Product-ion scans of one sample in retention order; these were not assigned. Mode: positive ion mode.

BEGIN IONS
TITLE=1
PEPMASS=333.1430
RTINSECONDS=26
135.0043 31
174.0917 8
191.0832 15
227.1154 10
228.0923 8
241.0948 12
250.9115 15
251.1350 18
255.1106 26
273.0814 8
273.1169 20
274.9643 9
275.0634 57
283.1053 10
287.1404 14
297.1251 11
301.1195 43
315.0988 13
315.1342 27
315.1689 7
316.1326 11
333.1428 100
END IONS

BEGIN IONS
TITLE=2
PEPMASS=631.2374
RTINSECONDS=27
244.9577 4
267.0958 5
284.9731 4
287.0645 20
299.1389 19
303.0386 100
315.0980 4
385.0592 18
451.0701 9
453.1650 4
466.9188 5
466.9482 4
467.0462 75
513.2103 5
548.9429 6
549.0674 19
549.1399 8
571.0095 5
571.2119 4
613.2333 7
629.0462 4
631.2395 38
END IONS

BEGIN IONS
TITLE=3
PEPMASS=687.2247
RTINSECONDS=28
283.0728 25
299.0507 23
303.0429 15
307.0112 24
319.0136 36
321.0109 15
335.0034 14
365.0815 16
465.1217 16
465.1347 25
483.1284 34
507.0328 40
507.0815 16
522.9236 49
523.0486 14
523.0776 20
530.9800 18
583.0173 30
589.0606 44
605.0563 19
669.2068 45
687.2177 100
END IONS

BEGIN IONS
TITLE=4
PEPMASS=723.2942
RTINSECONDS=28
283.0713 24
299.0467 48
303.0356 21
307.0097 61
319.0134 87
401.0249 34
455.1263 30
477.0151 31
515.0314 38
543.0172 46
543.0496 20
543.1208 100
559.0067 90
559.0922 22
625.0318 33
625.1175 37
641.0243 98
641.0872 51
641.1355 43
663.1547 19
679.0463 19
685.1250 20
END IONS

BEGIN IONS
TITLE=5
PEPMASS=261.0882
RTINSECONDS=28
96.9253 23
98.9754 7
129.0666 5
152.0602 8
153.0662 13
165.0701 4
166.0737 14
167.0846 16
168.0894 66
217.0194 2
261.0908 100
END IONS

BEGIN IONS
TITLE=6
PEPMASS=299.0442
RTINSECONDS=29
130.9404 4
135.0049 4
197.1126 3
211.1224 1
216.9435 1
217.0183 15
217.0765 2
225.1013 4
238.9989 14
239.1217 1
240.1245 2
255.1204 1
271.1404 2
271.1648 3
299.0436 100
END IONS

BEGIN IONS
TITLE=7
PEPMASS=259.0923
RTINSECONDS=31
85.0408 5
94.9297 14
98.9731 9
136.9445 3
160.9637 6
177.0059 7
217.0276 6
218.0183 10
259.0931 100
END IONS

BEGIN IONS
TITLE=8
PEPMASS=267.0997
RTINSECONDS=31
93.0715 4
98.9843 8
147.1136 5
149.0972 2
167.0786 10
168.0839 3
203.1839 14
207.1014 6
248.9458 5
249.1794 9
267.1005 100
END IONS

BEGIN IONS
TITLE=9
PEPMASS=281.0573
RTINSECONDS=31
98.9787 17
127.0927 5
151.0282 11
165.0672 6
167.0878 11
281.0596 100
END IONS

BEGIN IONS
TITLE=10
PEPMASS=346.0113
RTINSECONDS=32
111.0935 5
112.1001 21
115.1240 9
125.9970 5
142.9854 5
143.9772 5
154.0219 8
171.0154 4
182.0261 6
183.9941 6
186.0450 5
212.0242 7
214.0413 9
242.0089 11
243.0056 12
245.0821 5
258.0319 28
284.0270 19
285.9961 15
302.0225 100
305.1178 10
328.0849 8
END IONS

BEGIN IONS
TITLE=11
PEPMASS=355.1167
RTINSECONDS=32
116.0747 11
132.0695 15
143.0823 9
160.0581 5
160.0710 10
247.0893 25
265.0237 32
294.9973 56
295.1047 25
309.0120 28
338.0786 10
355.1187 100
END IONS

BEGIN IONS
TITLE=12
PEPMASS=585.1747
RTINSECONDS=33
195.0402 5
283.0528 1
297.1168 2
299.1390 2
355.0625 16
381.0710 2
381.0925 9
423.0916 2
583.2659 1
585.1702 100
END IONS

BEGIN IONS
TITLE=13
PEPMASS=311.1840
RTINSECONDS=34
121.0962 5
135.0438 10
139.0442 5
148.8904 6
149.1413 5
153.0539 25
165.0629 5
181.1242 6
191.1062 4
209.1176 100
232.9818 21
237.1099 20
251.1258 42
251.1682 10
253.1313 3
255.1187 5
293.1468 4
293.1794 11
293.2093 12
293.2231 4
294.1717 12
311.1853 39
END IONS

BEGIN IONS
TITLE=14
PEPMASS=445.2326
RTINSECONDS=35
59.0645 31
59.0738 5
195.0356 2
197.1402 1
217.0225 4
232.9835 1
251.1042 20
271.2038 3
271.2216 1
347.0307 2
381.1508 1
385.2292 1
404.0789 6
404.0948 1
422.0824 1
445.2361 100
END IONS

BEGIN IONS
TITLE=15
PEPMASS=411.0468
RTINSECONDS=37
217.0196 100
398.2442 10
411.0482 33
END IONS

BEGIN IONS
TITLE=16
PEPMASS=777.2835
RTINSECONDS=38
376.2584 36
583.2552 100
777.2867 22
END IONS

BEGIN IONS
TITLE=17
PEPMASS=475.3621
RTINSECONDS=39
55.0612 2
100.1133 7
195.0373 6
209.1284 2
302.1859 3
376.2603 74
414.2078 5
415.2101 28
434.1745 3
473.8579 3
475.3673 100
END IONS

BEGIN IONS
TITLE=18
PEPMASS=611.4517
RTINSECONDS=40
195.0363 2
219.1758 36
236.2048 2
302.1842 2
376.2602 57
386.1855 4
611.4526 100
END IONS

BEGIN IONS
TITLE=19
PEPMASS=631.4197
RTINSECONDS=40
152.0634 4
165.0703 3
167.0853 100
256.1688 91
631.4212 42
END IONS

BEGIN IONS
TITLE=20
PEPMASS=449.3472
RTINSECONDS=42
74.0999 17
219.1392 15
302.1857 17
303.2042 17
337.0309 36
376.2586 99
376.3019 5
378.2632 38
393.0851 36
431.0238 10
431.2464 25
432.1946 15
449.3466 100
END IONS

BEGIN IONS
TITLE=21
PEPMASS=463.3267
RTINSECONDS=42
88.0789 8
195.0338 9
223.0657 8
376.2585 89
403.0592 10
403.1144 21
407.1077 5
463.3309 100
END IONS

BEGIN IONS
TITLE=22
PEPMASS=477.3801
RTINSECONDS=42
102.1299 30
116.9827 4
265.1638 5
376.2627 61
377.2562 6
417.2124 5
477.3771 100
END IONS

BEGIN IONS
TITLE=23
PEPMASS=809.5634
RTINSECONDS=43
376.2590 12
377.2615 11
434.3126 100
809.5724 4
END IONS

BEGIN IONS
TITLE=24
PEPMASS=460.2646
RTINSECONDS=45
107.0969 5
119.0855 60
135.0795 11
147.0644 2
256.9569 3
281.1353 17
312.9280 2
415.2131 67
418.9418 4
460.2702 100
END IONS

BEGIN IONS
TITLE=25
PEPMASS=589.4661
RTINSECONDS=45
156.1755 35
195.0382 2
196.1422 2
201.0434 4
214.1217 2
214.1564 11
214.2171 32
287.1065 2
376.2609 18
395.0750 6
395.1465 2
409.1755 2
464.2195 2
469.2641 2
529.1142 3
529.2135 4
529.2900 3
531.1955 2
571.2087 3
571.3712 2
587.6235 3
589.4683 100
END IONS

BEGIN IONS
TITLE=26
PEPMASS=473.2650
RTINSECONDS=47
59.0658 26
116.9712 5
116.9832 1
195.0345 16
195.0545 3
201.0462 1
237.0804 1
279.0923 10
301.1367 2
383.9594 1
390.9676 1
413.1076 8
432.1588 2
473.2639 100
END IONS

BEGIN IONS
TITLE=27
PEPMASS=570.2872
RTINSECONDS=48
116.9685 13
195.0359 100
570.2870 68
END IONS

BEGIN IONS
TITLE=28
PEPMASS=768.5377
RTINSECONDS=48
376.2599 100
393.2862 62
751.5099 10
768.5366 20
END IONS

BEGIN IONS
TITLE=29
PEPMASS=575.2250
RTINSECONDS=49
400.0265 3
446.0747 12
456.0894 3
474.1104 4
502.1408 71
558.2030 100
575.2255 12
END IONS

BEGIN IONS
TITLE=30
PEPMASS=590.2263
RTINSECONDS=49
83.0571 1
147.1155 1
181.0269 7
195.0395 1
202.0540 3
222.0532 1
227.0509 1
257.0531 1
283.1136 4
313.1196 9
369.1843 13
369.2083 2
396.0766 8
478.0910 4
488.1238 4
530.1176 2
534.1618 30
544.1848 8
573.2204 2
590.2266 100
END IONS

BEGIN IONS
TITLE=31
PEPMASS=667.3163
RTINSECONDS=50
195.0340 4
275.0361 23
376.2613 65
473.1121 2
473.3146 5
607.0526 3
665.1979 4
667.3212 100
END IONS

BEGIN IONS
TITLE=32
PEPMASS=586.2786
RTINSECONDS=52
116.9685 11
134.9792 3
152.9900 3
195.0368 96
277.0390 4
392.2555 6
392.2857 4
568.3289 3
586.2819 100
END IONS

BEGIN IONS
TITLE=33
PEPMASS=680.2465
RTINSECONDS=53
160.9767 4
195.0364 6
217.0145 2
277.0365 52
294.0562 5
294.0701 5
331.1342 15
387.1959 8
449.9734 6
513.9103 3
560.0130 2
620.1769 4
620.2788 7
636.1870 2
680.2496 100
END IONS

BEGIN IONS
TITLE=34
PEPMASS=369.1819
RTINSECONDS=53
55.0566 4
83.0522 16
129.0708 7
175.0133 3
257.0573 24
313.1222 100
313.1520 7
369.1840 69
END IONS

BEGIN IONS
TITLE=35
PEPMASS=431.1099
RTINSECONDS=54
98.9862 12
116.9693 18
134.9791 4
195.0360 58
208.9537 14
210.9494 5
237.0823 100
318.9261 5
320.9200 8
431.1102 9
END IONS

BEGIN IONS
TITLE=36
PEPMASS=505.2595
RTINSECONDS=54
59.0627 12
59.0711 2
195.0326 7
237.0859 1
280.0328 3
311.0826 3
383.9639 2
447.2109 7
505.2633 100
END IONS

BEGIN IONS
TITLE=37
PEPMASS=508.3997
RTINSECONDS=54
116.9709 13
122.0825 56
163.1459 39
195.0424 59
196.0365 5
223.1686 23
249.1935 18
308.0782 7
337.0228 35
361.2413 7
393.0902 61
437.3444 40
448.1588 33
449.1396 49
452.1656 100
452.1742 38
455.3469 41
473.3595 59
490.3667 26
491.1883 86
491.2301 26
508.3972 38
END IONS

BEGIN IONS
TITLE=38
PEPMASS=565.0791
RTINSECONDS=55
116.9688 4
195.0360 27
268.9510 5
311.0003 7
329.0065 14
371.0536 100
565.0795 11
END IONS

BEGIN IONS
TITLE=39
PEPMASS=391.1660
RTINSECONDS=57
116.9687 43
117.9863 6
149.0198 2
195.0359 35
195.0502 21
196.0377 14
197.0435 38
331.0501 13
355.2590 13
373.0504 8
373.0654 13
391.1660 100
END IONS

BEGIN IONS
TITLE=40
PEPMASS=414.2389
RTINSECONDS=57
119.0897 4
195.0403 14
232.9748 7
313.1234 26
369.1886 20
414.2372 100
END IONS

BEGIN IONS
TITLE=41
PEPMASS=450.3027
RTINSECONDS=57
163.0167 4
256.1678 49
260.9890 30
337.0210 68
338.0227 76
393.0862 30
394.0880 76
409.1746 6
432.0370 26
450.2961 100
END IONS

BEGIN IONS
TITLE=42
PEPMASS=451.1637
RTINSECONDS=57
135.0218 2
147.0196 2
165.0322 5
175.0136 7
257.0604 1
275.0664 1
283.1073 2
321.0429 1
331.1299 32
331.1502 3
339.0349 7
369.1784 6
377.0892 14
387.1907 13
395.1031 34
433.1575 17
451.1642 100
END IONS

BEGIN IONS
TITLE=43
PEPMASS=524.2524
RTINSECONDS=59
331.1322 16
377.0908 7
387.1953 10
395.1033 20
433.1550 11
451.1644 100
507.2268 8
524.2513 11
END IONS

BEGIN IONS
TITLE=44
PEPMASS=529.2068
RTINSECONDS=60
409.1748 28
473.1478 100
529.2087 39
END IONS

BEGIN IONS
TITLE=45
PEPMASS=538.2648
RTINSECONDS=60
116.9676 27
135.9830 6
173.0941 4
175.0188 6
195.0376 100
195.0594 4
196.0374 48
281.0604 24
321.0254 6
331.1297 53
377.0911 16
377.1078 6
387.1950 35
395.1017 21
433.1537 23
451.1634 100
461.1693 14
481.1719 11
493.2038 14
493.2144 24
493.2245 10
511.1190 15
END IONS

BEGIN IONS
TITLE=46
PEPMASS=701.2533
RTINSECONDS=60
116.9684 6
195.0360 60
451.1639 6
645.1957 12
699.0381 2
701.2568 100
END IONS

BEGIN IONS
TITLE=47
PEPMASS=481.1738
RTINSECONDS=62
83.0497 2
112.9975 2
165.0274 3
181.0254 4
195.0407 25
227.0446 2
257.0547 2
303.0415 1
313.1127 4
313.1245 4
369.0540 8
425.1144 44
481.1751 100
END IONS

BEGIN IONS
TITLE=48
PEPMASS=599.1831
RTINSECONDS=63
116.9688 12
195.0355 100
539.1335 3
599.1907 38
END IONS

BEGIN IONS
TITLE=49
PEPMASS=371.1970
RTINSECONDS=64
116.9677 67
118.9862 6
134.9789 5
159.0182 8
175.0144 28
184.8577 19
195.0362 100
231.0816 10
259.0929 5
268.2605 4
268.9397 5
268.9591 6
310.9973 35
315.1349 63
329.0075 29
353.0415 4
371.1981 40
END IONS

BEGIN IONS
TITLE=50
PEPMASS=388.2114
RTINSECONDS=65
57.0734 5
175.0149 26
195.0353 28
195.0530 6
231.0784 17
259.0679 14
315.1335 100
371.1955 68
371.2219 21
END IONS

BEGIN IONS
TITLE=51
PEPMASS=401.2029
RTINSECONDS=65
59.0647 100
297.0040 15
341.0881 66
END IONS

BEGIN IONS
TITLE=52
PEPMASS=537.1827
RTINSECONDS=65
116.9712 13
195.0362 100
371.0561 4
478.1103 5
481.1794 15
537.1797 8
END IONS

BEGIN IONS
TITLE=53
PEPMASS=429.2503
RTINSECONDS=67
59.0614 18
116.9709 3
156.9939 8
371.0513 55
371.0586 12
429.2550 100
END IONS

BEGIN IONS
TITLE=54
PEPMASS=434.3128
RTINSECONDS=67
59.0598 4
287.0889 35
393.1789 72
417.2342 9
434.3091 100
END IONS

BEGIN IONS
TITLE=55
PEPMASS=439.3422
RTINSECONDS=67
59.0674 18
95.0828 5
132.0922 11
133.1017 3
175.1480 3
185.1254 13
195.0355 24
268.9632 4
337.2032 13
338.2077 19
385.3110 14
385.3351 14
386.3119 18
403.3251 72
404.2512 9
421.3298 79
439.3413 100
END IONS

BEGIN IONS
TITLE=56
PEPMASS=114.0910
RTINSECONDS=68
55.0264 2
55.0582 15
69.0748 17
69.0909 5
79.0572 11
96.0849 2
97.0621 5
114.0939 100
END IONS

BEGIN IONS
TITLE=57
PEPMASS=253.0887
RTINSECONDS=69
59.0640 36
114.9521 4
116.9690 80
134.9789 7
195.0364 100
253.0914 9
END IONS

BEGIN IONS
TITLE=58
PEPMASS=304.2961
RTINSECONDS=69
91.0549 7
111.1198 2
127.0953 3
212.2348 10
256.2631 8
276.0130 10
304.2964 100
END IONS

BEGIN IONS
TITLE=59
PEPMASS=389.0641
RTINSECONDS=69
116.9685 35
134.9801 6
195.0362 100
371.0546 17
389.0665 5
END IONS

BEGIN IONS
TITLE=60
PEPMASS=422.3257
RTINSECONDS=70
60.0909 2
85.0314 6
109.1023 1
116.9710 2
119.0297 2
129.0781 1
175.0172 3
195.0390 5
279.2353 2
293.0374 9
339.1634 1
349.0970 20
363.2613 2
377.2650 16
381.1283 3
387.2923 2
405.1573 35
405.1803 2
405.1941 1
405.2237 2
422.3263 100
END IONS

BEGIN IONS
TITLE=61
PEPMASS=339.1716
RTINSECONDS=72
98.9760 8
116.9655 3
129.0687 8
145.0641 5
147.0797 4
147.1181 4
173.1311 5
194.9180 3
195.0323 3
195.0490 5
195.0766 5
196.9290 5
227.0464 64
256.1318 8
256.9639 100
256.9934 4
279.0311 4
283.1132 45
321.2373 6
339.1714 36
END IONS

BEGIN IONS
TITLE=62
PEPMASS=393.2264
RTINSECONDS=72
149.0231 39
195.0337 4
209.1262 4
232.9808 7
292.2008 6
293.0051 4
302.1900 6
352.1852 4
376.2602 100
393.2257 5
END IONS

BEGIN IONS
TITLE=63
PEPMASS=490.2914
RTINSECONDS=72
104.1079 22
146.9789 39
195.0380 73
285.2436 9
431.2098 100
431.2298 56
END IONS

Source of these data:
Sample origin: Homo sapiens
Study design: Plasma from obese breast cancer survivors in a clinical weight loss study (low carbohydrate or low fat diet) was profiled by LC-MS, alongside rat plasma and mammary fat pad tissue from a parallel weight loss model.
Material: plasma
Method: QTOF positive mode
Dataset: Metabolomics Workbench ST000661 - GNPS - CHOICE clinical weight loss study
